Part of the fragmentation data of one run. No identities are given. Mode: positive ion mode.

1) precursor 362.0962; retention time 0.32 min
(85.0274, 12)
(97.0275, 6)
(127.0370, 26)
(145.0477, 13)
(158.9939, 8)
(185.0397, 25)
(189.0042, 7)
(191.0375, 15)
(200.0425, 9)
(201.0056, 5)
(203.0506, 100)
(219.0163, 9)
(261.0260, 11)
(279.0370, 9)

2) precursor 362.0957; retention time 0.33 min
(85.0270, 10)
(97.0270, 7)
(127.0368, 33)
(145.0476, 14)
(158.9946, 11)
(170.9932, 9)
(185.0402, 23)
(191.0362, 13)
(200.0409, 7)
(201.0047, 8)
(203.0508, 100)
(219.0159, 9)
(261.0255, 18)
(279.0367, 10)

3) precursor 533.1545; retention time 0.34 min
(145.0474, 13)
(182.0313, 22)
(191.0364, 75)
(200.0425, 100)
(209.0483, 39)
(261.0285, 17)
(272.0642, 35)
(279.0385, 33)
(281.0698, 79)
(291.0381, 14)
(362.0967, 28)
(381.0705, 14)
(399.0771, 13)
(441.0878, 20)

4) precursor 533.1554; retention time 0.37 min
(127.0385, 11)
(145.0493, 17)
(182.0326, 14)
(191.0360, 75)
(200.0424, 100)
(209.0473, 25)
(219.0154, 12)
(261.0242, 18)
(272.0650, 39)
(279.0355, 24)
(281.0689, 86)
(362.0983, 19)
(399.0769, 10)
(441.0903, 9)

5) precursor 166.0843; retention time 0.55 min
(79.0536, 4)
(84.9579, 4)
(91.0536, 5)
(93.0687, 7)
(103.0530, 79)
(104.0578, 5)
(120.0790, 100)
(121.0821, 12)

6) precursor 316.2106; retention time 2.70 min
(81.0684, 6)
(84.0790, 6)
(102.0898, 100)
(115.0376, 13)
(123.1160, 41)
(124.1193, 5)
(128.1052, 11)
(316.2113, 20)

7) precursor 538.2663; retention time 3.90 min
(119.0501, 8)
(136.0737, 100)
(137.0745, 12)
(143.1148, 13)
(159.0896, 7)
(171.1113, 6)
(188.0679, 38)
(205.0923, 19)
(207.1146, 5)
(289.1468, 5)
(368.1611, 16)

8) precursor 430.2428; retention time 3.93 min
(81.0696, 5)
(99.0440, 7)
(102.0911, 7)
(115.0369, 19)
(123.1148, 22)
(159.0627, 40)
(160.0656, 5)
(216.1200, 100)
(217.1263, 15)
(242.1360, 8)
(430.2440, 9)

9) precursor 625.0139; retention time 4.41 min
(477.9877, 4)
(540.0049, 10)
(622.0284, 100)
(623.0320, 17)

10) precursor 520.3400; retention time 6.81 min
(104.1055, 20)
(124.9967, 9)
(184.0714, 100)
(185.0748, 6)
(520.3414, 22)

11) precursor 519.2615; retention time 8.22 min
(251.0448, 3)
(307.1060, 10)
(308.1071, 4)
(363.1702, 11)
(364.1729, 3)
(419.2314, 2)
(519.2604, 100)

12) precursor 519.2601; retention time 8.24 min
(251.0487, 4)
(307.1091, 9)
(363.1709, 11)
(364.1768, 4)
(519.2607, 100)

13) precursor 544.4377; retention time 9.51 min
(116.0683, 23)
(165.0889, 100)
(166.0896, 13)

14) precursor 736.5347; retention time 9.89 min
(184.0713, 25)
(185.0743, 2)
(619.4740, 1)
(734.5685, 2)
(736.5347, 100)

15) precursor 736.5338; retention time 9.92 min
(184.0714, 9)
(185.0741, 1)
(482.3169, 1)
(554.5144, 1)
(734.5778, 1)
(736.5343, 100)

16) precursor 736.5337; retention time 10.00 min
(184.0715, 100)
(185.0740, 6)
(734.5699, 9)
(736.5343, 44)

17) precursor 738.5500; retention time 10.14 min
(184.0705, 22)
(185.0750, 3)
(597.4874, 8)
(598.4940, 3)
(601.5185, 1)
(735.4601, 2)
(735.5771, 3)
(736.5750, 1)
(738.5486, 100)

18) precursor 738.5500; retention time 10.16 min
(184.0705, 100)
(185.0730, 14)
(186.0759, 5)
(597.4847, 32)
(598.4937, 12)
(601.5186, 5)
(735.5762, 12)
(738.5511, 76)

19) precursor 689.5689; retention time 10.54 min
(190.9000, 10)
(411.3423, 11)
(439.3774, 6)
(461.3630, 5)
(490.3949, 5)
(517.4128, 5)
(523.4813, 7)
(547.4713, 21)
(548.4725, 6)
(687.4216, 8)
(689.5681, 100)

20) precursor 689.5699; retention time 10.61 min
(190.8976, 6)
(411.3450, 12)
(433.3300, 8)
(439.3724, 10)
(440.3820, 4)
(461.3557, 8)
(467.4160, 7)
(517.4159, 5)
(523.4783, 9)
(547.4739, 19)
(548.4756, 6)
(689.5705, 100)

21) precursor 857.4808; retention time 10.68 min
(411.3434, 5)
(689.5685, 100)
(690.5724, 44)
(691.5787, 12)
(715.5795, 8)
(853.7296, 5)
(854.7292, 5)

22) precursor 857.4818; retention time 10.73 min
(689.5691, 100)
(690.5715, 50)
(691.5781, 10)
(715.5813, 6)
(716.5885, 5)
(853.7321, 4)
(854.7346, 5)

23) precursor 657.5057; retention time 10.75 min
(655.4832, 14)
(657.5076, 100)

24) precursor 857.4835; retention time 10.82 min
(433.3309, 8)
(689.5710, 100)
(690.5698, 62)
(691.5736, 13)
(715.5806, 6)
(853.7269, 5)
(854.7312, 5)

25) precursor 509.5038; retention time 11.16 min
(226.2117, 21)
(253.2605, 12)
(254.2466, 100)
(255.2500, 24)
(271.2708, 22)
(272.2729, 6)
(281.2983, 11)
(282.2766, 91)
(283.2814, 26)
(284.2834, 6)
(299.3030, 11)
(300.3048, 5)
(310.3066, 21)
(311.3168, 7)

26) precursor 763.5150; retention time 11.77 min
(101.0699, 100)
(102.0703, 6)
(120.9658, 14)
(164.0062, 50)
(184.0704, 7)
(599.5031, 26)
(600.4991, 9)
(621.4863, 31)
(622.4907, 12)
(719.4582, 20)
(720.4753, 9)
(721.4660, 5)
(763.5078, 15)

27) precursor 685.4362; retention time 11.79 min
(685.4360, 100)

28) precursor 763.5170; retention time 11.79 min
(101.0691, 100)
(102.0720, 6)
(120.9624, 6)
(164.0064, 12)
(599.5018, 5)
(621.4819, 10)
(622.4879, 4)
(719.4633, 7)
(763.5070, 6)

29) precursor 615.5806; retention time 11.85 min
(615.5793, 100)

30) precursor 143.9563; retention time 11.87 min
(62.9294, 46)
(64.9265, 7)
(121.9641, 100)
(123.9631, 14)
(131.9597, 32)
(133.9569, 7)

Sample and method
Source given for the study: food metagenome
MS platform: maXis
This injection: extract: ethanol-water (9:1); method: C18 reverse phase UHPLC, ESI positive, Bruker maXis impact HD; food category: beverage_nonalcoholic; material: beverage; setting: liquid
Title: GFOP - Food - Beverage - Data set 1
MassIVE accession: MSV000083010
